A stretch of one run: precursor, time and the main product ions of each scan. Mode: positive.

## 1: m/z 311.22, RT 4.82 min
107.0857 : 187
109.1014 : 234
119.0855 : 177
123.0805 : 237
125.0961 : 203
133.1011 : 194
137.0960 : 999
141.0910 : 336
147.1171 : 181
151.1117 : 246
155.1066 : 255
247.2060 : 203
275.2003 : 449
293.2107 : 839

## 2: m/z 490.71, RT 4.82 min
105.0337 : 841
149.0595 : 999
150.0628 : 43
197.0117 : 100
267.0534 : 124
273.0771 : 49
334.0955 : 640
345.0638 : 54
371.0794 : 308
475.1055 : 841
476.1089 : 98

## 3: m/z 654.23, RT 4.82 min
337.1040 : 519
338.1073 : 999
339.1100 : 924
340.1125 : 525

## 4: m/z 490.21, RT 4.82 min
105.0338 : 864
149.0596 : 999
197.0120 : 110
229.0742 : 40
267.0537 : 135
273.0779 : 56
334.0956 : 719
345.0636 : 45
371.0797 : 285
389.0895 : 42
475.1057 : 811
476.1091 : 58

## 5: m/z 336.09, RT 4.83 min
105.0338 : 999
106.0372 : 145
149.0596 : 859
150.0630 : 189
151.0650 : 81
197.0121 : 67
201.0048 : 216
219.0153 : 64
271.0468 : 102
294.2426 : 58

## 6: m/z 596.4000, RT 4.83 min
105.0339 : 237
149.0594 : 74
159.2051 : 43
211.9763 : 999
229.9871 : 808
252.0079 : 574
276.9386 : 50
282.0186 : 333
357.9087 : 48

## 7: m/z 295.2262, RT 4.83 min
107.0858 : 617
109.1015 : 426
119.0856 : 376
121.1012 : 473
125.0961 : 501
133.1012 : 440
135.1167 : 442
147.1166 : 405
149.1323 : 327
151.1115 : 481
161.1324 : 323
179.1427 : 441
277.2154 : 999
295.2262 : 423

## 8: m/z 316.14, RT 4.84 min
105.0337 : 235
106.0370 : 143
149.0596 : 989
150.0628 : 999

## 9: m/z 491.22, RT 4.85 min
105.0337 : 812
149.0595 : 999
150.0628 : 45
197.0117 : 111
267.0534 : 120
273.0772 : 56
334.0954 : 599
345.0638 : 55
371.0793 : 300
475.1054 : 830
476.1088 : 115
491.2234 : 40

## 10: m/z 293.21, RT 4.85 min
107.0856 : 227
109.1014 : 177
119.0855 : 184
121.1014 : 168
123.0805 : 156
133.1013 : 225
137.0961 : 233
145.1008 : 171
149.0957 : 220
151.1116 : 999
163.1114 : 236
177.1270 : 161
275.2002 : 320
293.2104 : 848

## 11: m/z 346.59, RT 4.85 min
105.0338 : 999
106.0370 : 92
149.0596 : 579
150.0629 : 72
220.9922 : 130
247.0078 : 264
248.0094 : 61
273.0233 : 163
274.0252 : 42
291.0340 : 184
292.0356 : 45

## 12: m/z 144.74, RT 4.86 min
103.9557 : 123
117.0698 : 88
121.9662 : 999
122.0191 : 243

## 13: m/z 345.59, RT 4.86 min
105.0337 : 999
149.0595 : 558
220.9920 : 88
245.0122 : 44
246.0117 : 59
247.0077 : 205
272.0275 : 42
273.0233 : 135
291.0336 : 134

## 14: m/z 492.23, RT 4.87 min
105.0337 : 856
106.0370 : 153
149.0595 : 999
150.0628 : 244
197.0117 : 113
267.0533 : 114
334.0953 : 211
335.0984 : 200
345.0638 : 50
371.0794 : 211
372.0829 : 129
475.1053 : 461
476.1089 : 462
477.1106 : 151

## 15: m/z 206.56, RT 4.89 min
105.0338 : 999
179.0013 : 146
197.0119 : 527

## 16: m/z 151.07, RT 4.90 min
105.0338 : 717
106.0371 : 531
107.0398 : 999
107.0854 : 56

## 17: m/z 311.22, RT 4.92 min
107.0859 : 107
109.1014 : 115
111.0807 : 124
119.0855 : 71
121.1013 : 119
123.0805 : 74
125.0960 : 151
133.1012 : 81
137.0959 : 104
149.0958 : 69
151.1117 : 108
163.1118 : 82
275.2001 : 197
293.2105 : 999

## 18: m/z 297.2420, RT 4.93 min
107.0858 : 495
109.1014 : 740
111.0805 : 259
119.0855 : 278
121.1012 : 595
123.1169 : 266
127.1117 : 817
135.1167 : 999
137.0959 : 202
149.1324 : 592
233.2261 : 275
243.2107 : 245
261.2212 : 473
279.2314 : 414

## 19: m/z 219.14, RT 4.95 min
115.0410 : 162
124.0461 : 244
131.0541 : 106
133.0512 : 110
159.1039 : 109
160.1002 : 127
169.1057 : 421
173.1192 : 220
178.1111 : 973
182.1245 : 116
187.1164 : 999
196.1217 : 667
205.1273 : 103
213.0798 : 129

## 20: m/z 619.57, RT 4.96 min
109.1013 : 85
254.2836 : 64
255.2868 : 66
266.2833 : 115
267.2877 : 119
284.2942 : 975
285.2976 : 999
302.3047 : 428
303.3083 : 440

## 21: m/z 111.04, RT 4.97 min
111.0443 : 669
111.0806 : 999
111.0919 : 211
111.1163 : 43

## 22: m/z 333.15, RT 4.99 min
105.0337 : 141
106.0370 : 70
149.0595 : 999
150.0629 : 930

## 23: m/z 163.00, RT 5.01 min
105.0337 : 172
116.9663 : 255
139.9819 : 999

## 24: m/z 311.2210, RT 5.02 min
107.0857 : 109
109.1014 : 165
121.1014 : 117
125.0961 : 196
135.1169 : 111
142.9383 : 248
151.1115 : 112
163.1112 : 120
165.1272 : 116
167.1064 : 335
181.1217 : 145
247.2050 : 145
275.2001 : 284
293.2106 : 999

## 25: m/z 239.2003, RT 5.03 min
107.0857 : 271
109.1014 : 977
111.1171 : 258
119.0856 : 282
121.1012 : 401
123.1168 : 616
133.1011 : 401
137.0960 : 273
137.1322 : 266
147.1166 : 422
193.1948 : 291
203.1792 : 999
211.2053 : 226
221.1897 : 473

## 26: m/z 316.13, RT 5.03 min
105.0337 : 232
106.0370 : 138
109.1013 : 44
127.1118 : 49
149.0595 : 999
150.0628 : 966
280.2348 : 51
298.3098 : 134

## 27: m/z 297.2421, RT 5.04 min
107.0858 : 534
109.1014 : 999
119.0856 : 253
121.1012 : 828
123.1168 : 676
127.1117 : 479
135.1166 : 856
137.1323 : 279
149.1322 : 325
153.1272 : 334
169.1221 : 268
243.2106 : 308
261.2206 : 610
279.2313 : 772

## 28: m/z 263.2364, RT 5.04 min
107.0857 : 249
109.1014 : 590
119.0856 : 291
121.1012 : 316
123.1168 : 293
133.1010 : 437
135.1165 : 261
147.1165 : 300
149.1323 : 269
161.1323 : 291
163.1479 : 219
175.1479 : 250
245.2259 : 999
263.2363 : 919

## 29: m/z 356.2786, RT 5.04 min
121.1013 : 136
128.1433 : 999
140.1068 : 235
142.1589 : 259
158.1176 : 130
170.1536 : 240
183.1377 : 202
251.2369 : 130
261.2209 : 286
278.2474 : 188
279.2307 : 150
296.2578 : 895
338.2691 : 216
356.2789 : 350

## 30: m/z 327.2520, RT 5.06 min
107.0857 : 306
109.1014 : 490
111.1170 : 254
121.1012 : 294
123.1169 : 247
125.0961 : 234
133.1010 : 253
135.1168 : 228
193.1220 : 999
245.2260 : 360
263.2367 : 275
291.1950 : 264
291.2310 : 633
327.2507 : 461

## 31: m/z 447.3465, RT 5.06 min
105.0704 : 305
107.0857 : 992
109.1014 : 591
121.1012 : 999
125.0959 : 495
133.1009 : 473
135.1166 : 547
137.0953 : 324
145.1014 : 339
147.1161 : 426
153.0906 : 291
163.1110 : 315
179.1059 : 356
352.3538 : 279

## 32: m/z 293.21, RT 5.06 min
107.0857 : 50
109.1015 : 43
121.1012 : 47
131.0854 : 42
145.1009 : 46
149.0959 : 135
151.1116 : 88
163.1115 : 117
165.1274 : 46
179.1428 : 99
223.1326 : 89
247.2052 : 105
275.1999 : 112
293.2105 : 999

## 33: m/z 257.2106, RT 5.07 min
107.0858 : 592
109.1013 : 999
111.1171 : 249
119.0857 : 356
121.1013 : 506
123.1166 : 747
133.1009 : 591
137.0958 : 316
137.1322 : 429
147.1165 : 447
193.1951 : 314
203.1795 : 877
211.2054 : 447
221.1900 : 274

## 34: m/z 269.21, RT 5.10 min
107.0857 : 473
109.1014 : 999
121.1013 : 626
123.1172 : 338
133.1012 : 519
135.1167 : 663
137.0960 : 345
141.0908 : 635
149.1322 : 414
151.1119 : 313
169.1584 : 386
209.1898 : 631
251.2003 : 817
269.2109 : 591

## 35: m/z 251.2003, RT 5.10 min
107.0856 : 211
109.1014 : 291
121.1013 : 251
123.1169 : 93
135.1167 : 590
137.0961 : 175
141.0906 : 121
149.1322 : 80
151.1115 : 163
191.1791 : 999
195.1142 : 120
201.1637 : 146
219.1741 : 402
251.2004 : 223

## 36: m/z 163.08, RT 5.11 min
105.0337 : 342
116.9663 : 185
119.0492 : 999
139.9819 : 994

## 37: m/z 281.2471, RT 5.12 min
105.0702 : 267
107.0859 : 533
109.1014 : 999
111.1171 : 362
119.0860 : 394
121.1011 : 465
123.1169 : 594
133.1011 : 691
135.1165 : 303
137.1324 : 276
147.1166 : 546
149.1324 : 249
161.1324 : 510
245.2261 : 464

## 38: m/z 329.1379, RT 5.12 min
105.0337 : 135
119.0492 : 356
149.0596 : 742
163.0751 : 999

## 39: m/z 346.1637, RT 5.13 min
105.0337 : 75
119.0492 : 239
149.0596 : 737
163.0751 : 999

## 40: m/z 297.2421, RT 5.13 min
107.0857 : 510
109.1013 : 775
121.1012 : 999
123.1168 : 518
135.1167 : 682
137.1323 : 290
139.1115 : 250
141.1273 : 323
149.1323 : 436
155.1425 : 221
233.2262 : 284
243.2102 : 309
261.2207 : 631
279.2314 : 628

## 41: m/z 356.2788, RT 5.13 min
109.1013 : 125
121.1013 : 113
128.1434 : 190
135.1164 : 88
142.1588 : 999
184.1695 : 216
261.2208 : 238
278.2472 : 204
279.2318 : 103
293.2102 : 137
296.2578 : 878
320.2583 : 83
338.2688 : 172
356.2790 : 380

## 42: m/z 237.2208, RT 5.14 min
107.0858 : 394
109.0647 : 140
109.1013 : 530
111.0807 : 133
111.1171 : 145
121.1012 : 712
123.1168 : 377
135.1167 : 825
137.1324 : 239
149.1323 : 624
163.1478 : 336
177.1635 : 139
219.2104 : 994
237.2208 : 999

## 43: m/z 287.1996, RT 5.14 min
169.1013 : 47
171.0801 : 453
187.1115 : 59
209.1320 : 90
211.1483 : 57
213.1270 : 896
226.1349 : 58
227.1426 : 999
251.1779 : 75
269.1895 : 715
287.1997 : 197

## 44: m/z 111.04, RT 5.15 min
111.0441 : 611
111.0807 : 999
111.0920 : 153

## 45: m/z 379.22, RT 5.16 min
175.0153 : 999
193.0258 : 339
249.0881 : 243

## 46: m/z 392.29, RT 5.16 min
105.0337 : 46
149.0232 : 999
150.0265 : 496
163.0754 : 45
167.0338 : 63
351.1213 : 43

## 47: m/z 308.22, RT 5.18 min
107.0860 : 190
125.0960 : 137
133.0859 : 47
138.1273 : 50
151.0960 : 127
153.0910 : 50
164.1066 : 525
192.1380 : 999
203.0592 : 139
210.1491 : 61
221.0701 : 175
239.0788 : 53
262.2160 : 149
290.2109 : 740

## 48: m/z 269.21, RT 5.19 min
107.0858 : 233
109.1014 : 263
113.0961 : 164
121.1012 : 431
123.1169 : 228
125.0961 : 771
135.1166 : 314
141.1272 : 429
149.1323 : 165
155.1065 : 999
205.1949 : 155
223.2053 : 247
233.1894 : 159
251.2007 : 238

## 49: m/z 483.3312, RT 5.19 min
123.0805 : 551
125.0961 : 236
171.1015 : 85
189.1119 : 227
287.1999 : 120
291.2313 : 85
293.2105 : 102
383.2928 : 167
401.3042 : 474
411.2890 : 260
419.3148 : 343
429.2995 : 999
447.3082 : 510
465.3213 : 109

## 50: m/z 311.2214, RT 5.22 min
107.0857 : 330
109.1014 : 384
119.0856 : 252
121.1012 : 283
125.0961 : 733
133.1012 : 283
151.1116 : 332
163.1117 : 257
193.1220 : 257
194.1255 : 311
195.1268 : 312
247.2052 : 498
275.2001 : 736
293.2104 : 999

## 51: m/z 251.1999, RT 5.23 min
107.0858 : 811
109.1014 : 801
121.1014 : 904
125.0963 : 393
131.0854 : 251
135.0803 : 304
135.1167 : 999
149.1325 : 310
191.1791 : 994
205.1952 : 306
215.1785 : 239
219.1738 : 390
233.1902 : 339
251.2017 : 614

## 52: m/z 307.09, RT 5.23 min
105.0337 : 407
149.0596 : 247
163.0751 : 999
191.1792 : 83
195.1014 : 80
307.0935 : 182

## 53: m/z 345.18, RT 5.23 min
215.0442 : 108
233.0545 : 71
266.2847 : 18
267.2871 : 190
285.2977 : 26
289.1169 : 396
345.1794 : 999

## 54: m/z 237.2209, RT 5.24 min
107.0858 : 353
109.1014 : 495
111.0805 : 126
111.1170 : 152
121.1013 : 631
123.1170 : 340
125.0597 : 105
135.1167 : 716
137.1324 : 227
149.1324 : 524
163.1479 : 294
177.1638 : 133
219.2104 : 999
237.2209 : 960

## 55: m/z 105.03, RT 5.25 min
103.0545 : 15
105.0338 : 999

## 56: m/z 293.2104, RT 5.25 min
105.0702 : 238
107.0858 : 397
109.1015 : 225
119.0854 : 245
121.1012 : 262
125.0962 : 615
133.1012 : 267
149.0960 : 620
151.1115 : 440
163.1114 : 372
179.1428 : 512
247.2055 : 306
275.2004 : 568
293.2101 : 999

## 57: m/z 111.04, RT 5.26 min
102.3975 : 999

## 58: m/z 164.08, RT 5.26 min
105.0338 : 416
106.0371 : 999
113.9639 : 70
117.9666 : 43
139.9820 : 45
140.9817 : 164
164.0787 : 494

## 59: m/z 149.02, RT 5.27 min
105.0338 : 999
149.0233 : 244

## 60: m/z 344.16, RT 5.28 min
105.0337 : 168
106.0371 : 90
109.1014 : 92
123.1169 : 43
163.0751 : 178
164.0785 : 154
240.2683 : 45
254.2838 : 180
266.2837 : 140
284.2943 : 999

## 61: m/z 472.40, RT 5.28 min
198.1486 : 124
216.1591 : 999
252.2682 : 50
264.2676 : 72
270.2789 : 80
282.2785 : 568
300.2892 : 564
436.3781 : 44
454.3886 : 114
472.3990 : 302

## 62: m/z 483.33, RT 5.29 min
109.0650 : 398
109.1014 : 52
125.0962 : 108
189.1116 : 86
321.2405 : 77
383.2935 : 138
393.2789 : 79
401.3045 : 580
411.2885 : 273
419.3147 : 333
429.2991 : 999
447.3083 : 467
465.3197 : 76
483.3337 : 76

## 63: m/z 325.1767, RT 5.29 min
138.9789 : 303
156.9895 : 999
213.0520 : 193

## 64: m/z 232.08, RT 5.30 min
105.0338 : 999
179.0012 : 120
197.0119 : 634
215.0223 : 223

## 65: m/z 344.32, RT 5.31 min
105.0337 : 999
106.0371 : 528
163.0751 : 964
164.0785 : 992
284.2943 : 168

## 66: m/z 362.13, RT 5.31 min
105.0338 : 999
106.0370 : 82
163.0751 : 471
164.0785 : 180
165.0808 : 108
197.0118 : 163
215.0226 : 56
341.0690 : 42

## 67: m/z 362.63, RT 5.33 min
105.0337 : 999
106.0370 : 148
163.0751 : 452
164.0785 : 190
165.0806 : 96
179.0011 : 45
197.0119 : 179
215.0223 : 56
341.0692 : 41

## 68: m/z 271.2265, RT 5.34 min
109.1014 : 999
111.1171 : 397
121.1013 : 435
123.1168 : 688
133.1011 : 286
135.1167 : 420
137.1323 : 339
147.1166 : 352
151.1480 : 212
161.1322 : 299
207.2104 : 329
217.1949 : 433
235.2055 : 247
271.2244 : 194

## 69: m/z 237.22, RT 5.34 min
107.0857 : 345
109.1014 : 559
111.0807 : 120
111.1169 : 174
121.1012 : 730
123.1168 : 345
125.0961 : 96
135.1167 : 851
137.1322 : 258
149.1323 : 631
163.1479 : 359
177.1635 : 99
219.2102 : 954
237.2207 : 999

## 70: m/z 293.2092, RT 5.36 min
105.0700 : 76
107.0859 : 101
109.1014 : 85
121.1011 : 75
125.0597 : 246
133.1011 : 73
149.0957 : 105
151.1116 : 210
153.0546 : 92
159.1169 : 72
163.1113 : 95
247.2050 : 181
275.2000 : 214
293.2087 : 999

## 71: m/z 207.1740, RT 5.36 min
105.0701 : 120
107.0858 : 999
133.1011 : 98
189.1635 : 62
207.1740 : 105

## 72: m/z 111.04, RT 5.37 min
102.7649 : 999

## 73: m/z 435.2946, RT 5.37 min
101.0964 : 69
107.0705 : 173
111.0443 : 164
145.1221 : 266
155.0701 : 999
157.0858 : 164
163.1326 : 390
173.0806 : 174
217.1068 : 138
261.1330 : 61
317.1956 : 55

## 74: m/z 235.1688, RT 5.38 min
105.0702 : 138
107.0858 : 999
133.1011 : 139
179.1064 : 53
189.1636 : 72
217.1943 : 41
235.1689 : 150

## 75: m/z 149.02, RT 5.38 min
105.0338 : 999
121.0286 : 57
149.0233 : 333

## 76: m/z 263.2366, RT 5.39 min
107.0858 : 217
109.1014 : 509
119.0855 : 230
121.1013 : 317
123.1169 : 318
133.1010 : 290
135.1168 : 235
147.1165 : 242
149.1324 : 296
161.1323 : 212
163.1482 : 196
175.1480 : 195
245.2259 : 999
263.2364 : 982

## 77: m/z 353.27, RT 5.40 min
107.0857 : 507
109.1014 : 999
121.1013 : 665
123.1169 : 539
125.0960 : 330
135.1166 : 651
147.1166 : 416
149.1325 : 347
153.1275 : 359
169.1222 : 542
261.2212 : 549
279.2317 : 416
335.1651 : 531
353.2675 : 309

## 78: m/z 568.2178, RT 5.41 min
105.0337 : 131
149.0596 : 999
193.0857 : 132

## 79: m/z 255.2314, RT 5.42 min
107.0858 : 638
109.1014 : 550
111.0808 : 311
111.1171 : 263
121.1013 : 819
123.1170 : 321
125.0962 : 428
135.1167 : 999
137.1322 : 268
139.1118 : 434
149.1323 : 859
153.1271 : 361
163.1481 : 581
219.2106 : 721

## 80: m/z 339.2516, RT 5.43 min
105.0703 : 98
107.0858 : 219
109.1016 : 134
119.0858 : 125
121.1012 : 538
131.0854 : 109
133.1010 : 127
135.1169 : 197
139.1116 : 193
149.0959 : 126
167.1062 : 141
303.2318 : 132
321.2424 : 245
339.2498 : 999

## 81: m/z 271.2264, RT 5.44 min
107.0855 : 270
109.1014 : 635
111.1170 : 205
113.0962 : 999
121.1014 : 270
123.1166 : 246
127.1117 : 317
133.1011 : 377
135.1169 : 256
147.1164 : 350
161.1321 : 239
175.1480 : 182
217.1947 : 386
235.2052 : 234

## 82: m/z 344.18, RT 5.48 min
105.0337 : 999
106.0370 : 539
163.0751 : 946
164.0785 : 930

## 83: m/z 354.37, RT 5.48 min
105.0337 : 999
106.0372 : 59
163.0751 : 467
181.0344 : 71
303.0695 : 43
325.0916 : 41

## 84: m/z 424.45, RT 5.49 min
105.0336 : 50
109.1015 : 45
117.0915 : 45
133.0857 : 130
163.0747 : 46
261.0233 : 204
262.0248 : 158
264.2679 : 110
265.2521 : 999
282.2786 : 94

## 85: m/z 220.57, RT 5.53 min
105.0338 : 999
163.0751 : 200
179.0012 : 90
197.0118 : 354
215.0222 : 108

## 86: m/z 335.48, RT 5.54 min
105.0337 : 236
106.0375 : 92
150.9836 : 279
151.9863 : 97
197.0124 : 322
212.9844 : 225
213.9871 : 204
215.0216 : 79
236.0083 : 382
253.0154 : 425
254.0187 : 999
293.0304 : 117
295.0847 : 103
333.1503 : 322

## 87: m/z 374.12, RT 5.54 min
105.0337 : 999
163.0751 : 892
177.0903 : 71
261.0242 : 118
275.0391 : 74
301.0533 : 132
319.0659 : 121
333.1730 : 325
351.1839 : 539
369.1960 : 152

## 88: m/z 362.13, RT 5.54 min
105.0337 : 999
106.0371 : 145
163.0751 : 626
164.0786 : 364
165.0808 : 234
179.0013 : 62
197.0117 : 146
215.0224 : 41
301.0373 : 41
319.0483 : 51

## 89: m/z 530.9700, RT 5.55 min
105.0338 : 591
133.0858 : 120
149.0596 : 825
163.0750 : 999

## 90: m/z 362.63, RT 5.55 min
105.0337 : 999
106.0371 : 302
107.0401 : 68
163.0751 : 849
164.0785 : 657
165.0807 : 439
179.0015 : 41
197.0117 : 135
215.0215 : 47

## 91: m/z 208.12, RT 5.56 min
125.9864 : 193
128.0484 : 232
137.0539 : 321
141.0566 : 723
146.0592 : 197
150.0618 : 999
159.0668 : 291
167.0903 : 155
175.0275 : 296
176.0953 : 324
185.0484 : 786
185.1008 : 355
194.1061 : 203
203.0588 : 653

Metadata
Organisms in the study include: Homo sapiens, Felis catus
Mass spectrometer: qExactive
Method: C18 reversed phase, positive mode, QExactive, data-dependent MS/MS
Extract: 70% methanol swab extract
Dataset: Fermentation Festival Samples GNPS
